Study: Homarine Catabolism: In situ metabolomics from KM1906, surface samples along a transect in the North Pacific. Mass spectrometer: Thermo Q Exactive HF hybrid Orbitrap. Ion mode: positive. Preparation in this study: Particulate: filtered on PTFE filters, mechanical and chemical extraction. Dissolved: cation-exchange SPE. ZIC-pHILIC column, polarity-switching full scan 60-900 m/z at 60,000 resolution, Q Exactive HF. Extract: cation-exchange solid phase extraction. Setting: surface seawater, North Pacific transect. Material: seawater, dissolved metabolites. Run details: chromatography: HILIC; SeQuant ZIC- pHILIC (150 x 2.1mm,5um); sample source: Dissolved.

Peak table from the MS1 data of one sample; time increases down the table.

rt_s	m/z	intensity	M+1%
1280	125.096	1.5e4	-
1281	340.268	1.8e4	-
1281	139.050	1.6e4	-
1282	182.165	1.6e4	-
1282	266.915	1.5e4	-
1283	186.149	1.9e4	-
1283	404.859	1.7e4	-
1283	258.917	1.7e4	-
1283	128.071	1.6e4	-
1283	182.027	1.5e4	-
1284	265.177	2.2e4	-
1284	213.279	2.0e4	-
1284	104.107	1.8e4	-
1285	124.042	3.1e4	-
1285	257.968	2.0e4	-
1286	115.076	2.0e4	-
1286	233.123	1.8e4	-
1286	101.035	1.7e4	-
1287	298.910	1.6e4	-
1288	128.107	2.5e4	-
1288	216.160	1.6e4	-
1289	220.932	1.7e4	-
1289	213.078	1.6e4	-
1289	395.920	1.6e4	-
1289	140.107	1.5e4	-
1289	92.071	1.5e4	-
1290	85.077	4.9e4	-
1290	453.881	2.6e4	-
1290	620.846	1.6e4	-
1291	124.044	1.9e4	-
1291	334.090	1.7e4	-
1291	301.885	1.7e4	-
1292	108.056	1.6e4	-
1293	185.117	1.8e4	-
1294	236.898	2.0e4	-
1295	355.369	1.8e4	-
1295	174.001	1.6e4	-
1295	169.086	1.5e4	-
1296	214.905	2.1e4	-
1296	411.056	1.5e4	-
